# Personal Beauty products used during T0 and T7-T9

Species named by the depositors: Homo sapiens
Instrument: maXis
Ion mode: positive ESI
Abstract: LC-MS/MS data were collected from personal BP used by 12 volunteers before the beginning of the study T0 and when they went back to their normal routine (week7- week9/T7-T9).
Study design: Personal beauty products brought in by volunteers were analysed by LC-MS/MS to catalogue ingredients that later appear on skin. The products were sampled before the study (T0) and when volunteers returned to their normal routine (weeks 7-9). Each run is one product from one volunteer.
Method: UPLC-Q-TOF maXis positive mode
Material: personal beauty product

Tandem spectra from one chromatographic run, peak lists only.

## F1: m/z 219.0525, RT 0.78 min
133.0172 (558)
135.9294 (248)
149.9413 (217)
151.0265 (271)
159.0862 (480)
173.0481 (395)
174.8257 (364)
174.9703 (248)
177.9572 (310)
186.9796 (511)
191.0571 (465)
192.0563 (318)
196.9386 (480)
201.1852 (434)
207.0560 (349)
209.0460 (349)
210.0706 (387)
219.0532 (999)

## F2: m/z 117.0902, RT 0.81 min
99.9454 (999)
117.0922 (980)

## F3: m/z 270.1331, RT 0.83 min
117.0878 (280)
121.0270 (335)
132.1009 (999)
133.0978 (321)
135.0984 (321)
136.1031 (349)
150.1118 (475)
157.0812 (238)
161.9370 (342)
165.0513 (426)
166.0616 (321)
181.1642 (419)
195.9603 (384)
202.0091 (384)
203.0672 (314)
211.2070 (412)
216.1443 (251)
229.1174 (210)
229.2150 (391)
247.2188 (356)
253.0543 (286)
270.1346 (622)

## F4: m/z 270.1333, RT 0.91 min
97.1000 (441)
114.0319 (266)
114.0913 (383)
117.0910 (759)
117.1137 (383)
121.0249 (383)
122.0286 (298)
132.0993 (532)
133.1094 (513)
135.1008 (363)
157.0789 (292)
165.0567 (999)
166.0564 (370)
202.0149 (266)
235.0476 (272)
270.1337 (714)

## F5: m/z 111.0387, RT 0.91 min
87.0022 (999)
88.0381 (476)
97.0255 (172)
99.9096 (140)
111.0414 (281)

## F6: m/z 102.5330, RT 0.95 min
79.0166 (591)
88.0209 (999)
97.0295 (774)

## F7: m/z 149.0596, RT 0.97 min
87.0281 (827)
105.0419 (999)
113.9618 (849)
114.0414 (687)
114.0892 (698)
123.0520 (838)
126.9953 (677)
149.0612 (763)

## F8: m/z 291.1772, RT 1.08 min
148.9810 (52)
157.0826 (999)
157.1192 (25)
157.9193 (24)
158.0834 (117)
159.0885 (28)
159.1662 (39)
179.0722 (65)
199.9377 (25)
207.0300 (37)
219.0476 (83)
248.8658 (32)
249.1419 (41)
252.9469 (35)
253.0386 (24)
263.0273 (34)
273.1599 (28)
274.0215 (29)
275.2532 (41)

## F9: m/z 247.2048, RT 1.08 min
111.0372 (740)
175.1516 (573)
182.0269 (389)
191.1452 (666)
205.0154 (833)
207.0242 (999)
229.1866 (943)

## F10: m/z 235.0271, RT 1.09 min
130.9802 (396)
146.9736 (524)
147.9830 (534)
154.0759 (583)
157.0788 (514)
175.1542 (643)
187.0038 (653)
189.0510 (376)
191.0585 (485)
191.0765 (643)
191.1782 (415)
191.9706 (59)
205.0125 (504)
207.0290 (999)
207.0593 (583)
208.0266 (465)
209.0831 (425)
216.1122 (119)
218.1305 (376)
219.0542 (356)
225.0523 (475)

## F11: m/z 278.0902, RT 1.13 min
89.0614 (405)
112.9877 (280)
154.0562 (365)
189.0402 (223)
189.1249 (280)
191.0594 (257)
191.0848 (194)
196.0383 (245)
209.0680 (297)
219.0553 (999)
219.0859 (86)
233.0372 (263)
233.1222 (280)
235.0262 (251)
236.9716 (171)
237.0664 (468)
239.0634 (377)
247.0252 (365)
251.0724 (240)
253.8838 (223)
254.9270 (245)
260.2009 (228)
268.1332 (205)
268.8205 (268)

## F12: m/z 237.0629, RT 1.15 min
127.0692 (273)
131.0327 (273)
135.0200 (251)
151.9783 (374)
154.9793 (345)
157.0017 (208)
173.0427 (309)
179.0593 (367)
191.0601 (302)
194.9460 (439)
207.0358 (137)
209.0652 (424)
215.0294 (288)
219.0504 (740)
220.0640 (288)
221.0945 (194)
237.0639 (999)

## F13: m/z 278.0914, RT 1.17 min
133.9480 (222)
149.0224 (684)
151.0240 (271)
157.0453 (333)
173.0559 (148)
189.0392 (308)
191.0602 (321)
203.0874 (290)
207.0359 (222)
209.0287 (216)
210.0791 (234)
219.0559 (314)
220.0582 (253)
232.0975 (376)
233.1321 (314)
237.0665 (999)
238.0196 (450)
238.0687 (271)

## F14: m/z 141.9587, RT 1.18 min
82.9433 (568)
102.0332 (999)
105.9346 (449)
111.0436 (376)
113.9619 (229)
117.9679 (623)
118.0299 (486)
118.9583 (449)
130.0152 (669)

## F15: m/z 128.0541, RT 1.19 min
82.9994 (348)
96.0391 (438)
105.0370 (690)
106.0419 (320)
108.1134 (90)
109.0311 (292)
111.0771 (331)
114.0444 (999)
117.0514 (410)

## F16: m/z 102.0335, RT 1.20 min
79.0153 (999)
85.0275 (340)
88.0269 (431)
89.0746 (356)
97.0282 (500)
100.0289 (462)

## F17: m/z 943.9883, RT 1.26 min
425.1305 (112)
428.0294 (175)
465.3747 (151)
551.9711 (151)
637.4413 (224)
658.4108 (210)
661.8688 (297)
670.9319 (239)
719.0579 (283)
730.1674 (180)
732.3878 (219)
808.8881 (258)
840.2444 (88)
907.3248 (175)
924.5744 (161)
943.9879 (999)

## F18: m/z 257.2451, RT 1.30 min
155.8528 (135)
189.1217 (999)
203.1834 (639)
208.0179 (216)
216.9868 (540)
227.2016 (369)
239.1431 (459)
241.2289 (441)
257.2460 (432)

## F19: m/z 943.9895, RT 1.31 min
157.0812 (157)
382.0835 (108)
555.0115 (128)
584.8329 (105)
631.0131 (159)
749.8090 (46)
754.4925 (71)
928.1266 (60)
943.9933 (999)

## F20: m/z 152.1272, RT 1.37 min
94.0391 (280)
96.0509 (76)
103.9660 (315)
106.9898 (269)
107.0474 (327)
117.0864 (888)
118.1358 (111)
121.0249 (286)
134.8630 (374)
135.1025 (999)
135.9108 (181)
136.1056 (409)
152.1303 (555)

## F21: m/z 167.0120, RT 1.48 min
124.0928 (487)
129.9787 (273)
130.9665 (999)
131.0826 (632)
146.0329 (512)
148.0119 (299)
149.0805 (316)
150.0189 (248)
151.0092 (333)
151.0995 (401)

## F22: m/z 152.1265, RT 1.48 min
93.0276 (454)
106.9938 (371)
115.9997 (83)
117.0898 (438)
121.0241 (264)
134.9251 (446)
134.9875 (132)
135.0683 (479)
135.1030 (999)
136.1054 (371)

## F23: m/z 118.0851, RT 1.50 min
113.9660 (407)
118.0866 (999)

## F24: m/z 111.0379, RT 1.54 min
87.0014 (585)
88.0222 (438)
96.0104 (384)
97.0294 (497)
99.0136 (999)
109.0352 (325)

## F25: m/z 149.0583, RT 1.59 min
121.0991 (596)
131.9992 (999)
134.9367 (403)
139.0528 (626)

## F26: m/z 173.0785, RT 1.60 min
110.0255 (310)
122.1010 (407)
131.9284 (362)
133.0015 (477)
139.0130 (451)
146.0257 (336)
156.0141 (539)
173.0782 (999)

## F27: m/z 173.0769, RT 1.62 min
76.0374 (557)
84.9266 (432)
87.0411 (384)
95.8599 (500)
109.0954 (557)
110.0068 (691)
131.8257 (422)
150.0190 (307)
151.0556 (721)
156.9642 (365)
173.0738 (999)

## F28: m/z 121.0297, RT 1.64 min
78.9936 (828)
84.9603 (699)
91.9016 (171)
97.0254 (999)
102.0310 (856)
102.9709 (757)
109.0330 (828)

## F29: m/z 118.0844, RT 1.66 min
107.5167 (353)
111.9102 (315)
116.4304 (188)
118.0861 (999)

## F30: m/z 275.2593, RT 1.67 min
92.8895 (545)
104.0753 (326)
107.0681 (503)
140.0709 (361)
141.0856 (340)
170.9306 (283)
176.9874 (333)
180.9555 (326)
189.1329 (241)
192.9771 (354)
219.0562 (213)
222.0943 (361)
233.9847 (248)
237.0662 (262)
241.1609 (361)
251.9927 (999)
254.2542 (383)
256.1756 (418)
257.1693 (347)
257.2403 (347)
275.2599 (305)

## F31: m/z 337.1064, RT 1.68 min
92.9624 (208)
151.0975 (364)
213.0137 (250)
237.0755 (146)
244.8862 (177)
247.1344 (62)
277.2162 (281)
281.0558 (193)
313.3527 (62)
313.9653 (68)
320.2597 (203)
337.1049 (999)

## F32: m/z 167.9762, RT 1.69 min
84.9605 (367)
125.0891 (453)
125.9832 (460)
130.9711 (468)
149.9678 (297)
151.0960 (445)
164.0359 (414)
167.9741 (999)

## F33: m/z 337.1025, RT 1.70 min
121.0270 (530)
157.0264 (446)
204.8616 (392)
219.0504 (346)
221.9967 (323)
227.1237 (377)
233.0249 (615)
254.0610 (353)
255.0951 (300)
263.9759 (292)
269.0649 (423)
271.9979 (392)
274.1300 (446)
280.0502 (115)
291.1230 (192)
295.0130 (269)
295.2726 (269)
297.9946 (292)
314.1310 (346)
318.2741 (400)
320.2954 (338)
335.3401 (546)
337.1040 (999)

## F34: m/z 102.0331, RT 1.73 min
79.0166 (999)
80.0146 (451)
88.0211 (503)
92.0675 (229)
95.0441 (118)
97.0263 (584)
98.0307 (533)

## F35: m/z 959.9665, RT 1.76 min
157.0862 (833)
429.0460 (395)
455.8390 (197)
468.1236 (204)
554.0564 (247)
658.0285 (105)
670.9219 (259)
684.1431 (271)
831.8177 (191)
884.7536 (185)
904.9971 (265)
924.0186 (166)
959.9688 (999)

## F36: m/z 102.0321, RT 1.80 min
84.9559 (296)
88.0208 (999)
97.0293 (480)
100.0456 (224)

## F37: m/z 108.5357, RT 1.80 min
86.0073 (379)
97.5097 (548)
98.5145 (999)
99.0113 (596)
101.6498 (355)

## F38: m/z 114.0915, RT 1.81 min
100.4328 (410)
114.0906 (999)

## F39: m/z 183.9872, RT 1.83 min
89.9378 (538)
90.9493 (444)
97.9666 (435)
113.9617 (359)
125.9843 (478)
131.9786 (538)
141.9593 (743)
143.9989 (615)
154.0610 (521)
157.1435 (376)
159.9698 (350)
160.0728 (555)
161.0124 (307)
163.1079 (435)
176.9954 (299)
177.9780 (999)
179.9621 (470)

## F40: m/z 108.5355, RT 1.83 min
97.5097 (39)
98.5113 (999)
98.5747 (117)
